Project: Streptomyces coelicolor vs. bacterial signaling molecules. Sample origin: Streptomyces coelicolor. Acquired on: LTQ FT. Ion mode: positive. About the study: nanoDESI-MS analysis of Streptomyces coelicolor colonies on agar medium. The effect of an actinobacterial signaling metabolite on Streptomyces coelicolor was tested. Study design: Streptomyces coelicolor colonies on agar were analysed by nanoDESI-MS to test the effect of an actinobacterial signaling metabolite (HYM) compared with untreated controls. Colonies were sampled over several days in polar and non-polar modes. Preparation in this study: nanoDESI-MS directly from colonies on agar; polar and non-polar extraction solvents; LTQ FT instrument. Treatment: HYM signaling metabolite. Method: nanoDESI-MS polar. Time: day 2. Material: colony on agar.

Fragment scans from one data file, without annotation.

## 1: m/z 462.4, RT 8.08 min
330.1	8
332.2	9
341.1	11
346.1	25
347.2	8
348.2	20
364.2	28
365.3	31
401.2	22
402.2	17
403.1	13
416.3	9
417.2	23
418.3	10
419.3	10
431.2	6
433.1	7
443.1	100
444.1	62
445.2	49
452.5	34
462.1	7

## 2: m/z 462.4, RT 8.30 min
315.0	11
330.2	10
333.2	11
341.1	8
342.0	11
346.2	38
347.2	11
348.1	18
364.1	39
365.1	46
401.0	21
402.1	17
403.0	17
404.0	10
417.2	25
418.1	10
419.1	16
443.2	100
444.2	61
445.2	45
452.2	19
452.8	10

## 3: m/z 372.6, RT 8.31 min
117.9	21
191.9	18
226.2	2
254.1	100
255.0	9
256.1	2
257.0	8
258.0	2
281.0	4
282.0	20
353.2	8
354.1	6
355.0	9
356.1	4
362.2	2
362.8	4

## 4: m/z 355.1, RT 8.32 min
209.0	20
214.9	15
223.0	15
226.2	48
239.3	37
250.1	13
254.2	16
255.1	22
256.2	40
263.1	14
265.5	15
267.0	12
282.2	43
298.3	21
311.2	32
319.4	19
326.0	70
327.1	51
328.1	27
336.2	71
337.2	100
338.2	65

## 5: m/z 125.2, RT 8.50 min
80.9	5
82.0	7
82.8	4
83.9	6
84.7	100
94.9	4
96.0	5
97.0	6
98.0	7
100.8	9
101.8	4
103.9	3
105.9	5
106.9	16
107.8	66
108.9	8
112.6	4
113.3	13
114.7	4
115.7	8
118.2	3
121.9	5

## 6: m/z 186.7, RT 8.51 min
69.8	5
73.9	3
112.9	9
114.0	6
115.9	3
122.0	4
127.0	6
130.0	9
138.0	2
140.0	8
141.0	4
141.9	3
145.0	5
156.0	4
157.0	2
158.0	14
159.1	3
167.9	87
168.9	100
169.9	5
173.8	4
176.8	6

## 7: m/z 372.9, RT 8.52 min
118.1	8
147.0	6
191.9	100
253.2	7
254.1	23
255.1	32
256.9	26
258.0	5
281.0	10
281.9	74
282.8	17
310.0	6
313.2	6
328.1	7
343.3	5
354.1	25
355.1	29
356.1	14
360.1	5
362.6	11
363.5	17
364.4	8

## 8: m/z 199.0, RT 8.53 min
125.0	3
137.9	15
144.9	3
152.0	4
153.0	7
154.1	19
155.0	8
156.0	3
162.9	23
170.0	8
180.0	100
181.0	50
182.0	4

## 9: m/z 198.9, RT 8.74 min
137.9	12
145.0	2
152.0	3
152.9	5
154.0	13
155.0	5
156.0	3
162.9	22
170.0	6
180.0	100
181.0	42
182.0	4

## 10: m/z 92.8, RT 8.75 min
56.8	15
71.4	21
73.0	18
76.9	11
77.9	19
78.9	7
79.4	17
80.4	45
81.0	19
82.0	84
82.9	7
83.4	9
84.0	33
84.9	100
85.9	3
86.9	21
87.7	3
89.3	26
90.9	16
92.8	6

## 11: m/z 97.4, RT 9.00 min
56.8	19
68.9	100
69.9	48
78.9	22
79.8	5
82.0	42
83.0	5
84.1	23
85.2	37
86.0	5
91.3	11
92.5	5

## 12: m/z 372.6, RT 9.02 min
118.0	20
147.0	3
191.9	15
240.1	3
254.1	100
255.1	8
256.0	2
257.0	5
281.1	3
282.0	24
353.1	12
354.2	10
355.1	10
356.2	3
359.6	2
362.1	4
362.8	3
364.0	3

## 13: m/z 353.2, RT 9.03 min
136.1	9
190.3	7
194.8	10
224.0	11
225.0	13
238.1	14
239.3	9
241.9	10
253.3	9
256.3	14
267.2	13
269.1	9
282.1	21
294.3	8
306.9	14
309.3	11
320.9	19
325.3	10
335.2	41
336.1	100
336.7	29
337.3	14

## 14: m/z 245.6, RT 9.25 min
119.9	52
129.0	15
131.9	10
146.9	11
147.9	11
155.9	13
181.0	100
182.1	9
185.0	17
186.1	7
199.0	10
200.0	39
200.9	9
202.0	6
217.0	78
218.0	15
227.0	82
228.0	78
229.0	23
235.6	11
236.2	7
236.9	13

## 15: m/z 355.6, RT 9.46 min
129.1	30
130.0	54
147.0	69
209.0	30
226.1	12
240.2	15
264.5	29
284.9	20
295.0	15
310.2	37
311.0	14
312.1	14
319.2	15
324.5	15
327.1	12
328.1	12
336.2	30
337.2	100
338.1	71
339.2	10
345.6	13
346.3	11

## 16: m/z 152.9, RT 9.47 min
104.0	3
105.9	23
107.0	2
107.9	3
108.9	2
109.8	10
110.9	42
111.9	13
123.0	3
124.0	3
125.1	3
127.8	4
128.8	16
129.8	9
131.4	12
133.9	30
134.9	100
135.8	5
140.3	31
141.1	6
142.9	8
143.7	7

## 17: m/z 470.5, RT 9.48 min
290.0	10
324.2	18
338.1	15
339.2	11
350.1	28
354.2	21
355.3	20
379.9	22
409.2	11
410.0	19
411.9	12
424.2	11
425.2	14
426.1	15
427.3	15
434.1	17
451.2	67
452.2	100
453.1	27
454.3	12
460.2	11
461.0	34

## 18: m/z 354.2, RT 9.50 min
199.3	13
210.9	3
213.1	10
214.0	4
222.9	8
283.3	13
308.2	8
309.2	13
310.6	4
311.3	13
325.1	4
326.2	90
327.3	25
329.1	3
335.3	12
336.1	75
337.2	100
338.4	3

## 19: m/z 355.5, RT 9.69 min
128.9	16
130.0	41
147.0	60
181.0	8
209.0	22
240.1	10
258.2	9
267.1	9
295.1	10
307.2	11
308.1	8
310.1	26
311.1	10
312.0	8
312.8	8
319.2	9
323.3	8
325.3	7
336.2	33
337.1	100
338.2	35
345.7	15

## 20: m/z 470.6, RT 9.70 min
290.0	18
323.1	12
324.2	21
338.1	15
339.1	17
350.1	27
354.2	19
355.2	23
356.1	15
379.8	15
410.0	18
425.2	18
426.1	17
427.2	15
434.1	19
440.3	12
451.3	56
452.2	100
453.2	43
454.2	12
460.9	34
462.0	13

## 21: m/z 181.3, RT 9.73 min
67.3	5
82.0	3
83.0	4
84.0	32
97.6	5
109.0	18
110.1	13
112.0	11
118.1	7
123.7	9
133.9	18
136.1	8
137.1	2
138.2	2
140.2	6
151.8	13
153.1	100
154.3	8
162.0	15
163.0	9

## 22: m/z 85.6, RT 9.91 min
55.8	6
56.8	79
57.8	10
67.1	4
68.0	6
68.8	100
73.4	7
85.2	4

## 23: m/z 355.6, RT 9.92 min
129.0	23
130.0	51
147.0	75
209.1	29
226.1	11
240.1	20
241.1	10
264.3	11
264.9	11
267.1	11
285.0	15
307.0	9
310.3	27
311.1	14
319.2	13
320.2	9
326.2	7
336.3	16
337.1	100
338.1	60
339.0	10
346.2	9

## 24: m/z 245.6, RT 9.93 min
119.9	34
129.1	13
131.9	11
146.9	6
147.9	6
155.9	11
176.0	6
181.0	100
182.0	7
184.9	15
186.1	7
192.1	6
200.0	30
215.1	5
217.0	67
218.1	7
227.0	76
228.0	60
229.0	14
235.6	14
236.5	11
237.1	7

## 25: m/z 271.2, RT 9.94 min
111.9	3
158.0	2
166.0	3
203.0	5
210.1	4
211.0	22
212.1	6
213.0	2
224.1	2
225.0	100
228.1	3
229.1	5
252.1	26
253.1	60
254.1	14
255.0	7
257.1	3
261.1	2
261.9	4

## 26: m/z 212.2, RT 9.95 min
98.0	2
152.0	4
165.0	3
165.9	11
183.0	100
184.0	8
194.0	17
194.9	20

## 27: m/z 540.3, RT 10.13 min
359.1	13
360.2	10
378.1	10
393.2	12
407.2	12
424.2	55
425.2	26
439.4	17
442.2	18
479.0	12
480.1	20
481.2	17
495.3	16
496.3	21
509.2	37
510.2	13
521.2	77
522.2	100
523.2	34
529.8	17
530.5	16
531.5	10

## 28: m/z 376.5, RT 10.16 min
132.0	14
205.0	8
212.1	8
229.1	10
229.9	12
243.1	8
245.0	30
261.0	100
262.1	21
279.2	8
285.6	12
286.4	21
331.2	8
332.1	11
341.2	11
354.4	15
357.1	54
358.2	82
359.1	43
366.4	40
367.3	16
368.1	18

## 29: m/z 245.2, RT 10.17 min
120.2	24
172.1	4
181.0	100
202.4	6
216.2	11
217.2	10
226.3	5
227.1	28
228.0	19

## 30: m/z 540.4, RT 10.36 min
359.1	10
360.2	17
407.2	12
408.2	11
424.3	46
425.2	23
426.2	12
439.1	17
441.2	10
442.3	19
450.2	19
479.1	11
480.1	18
495.3	11
496.2	16
504.1	11
509.2	23
511.2	10
521.2	73
522.2	100
523.3	42
530.2	19
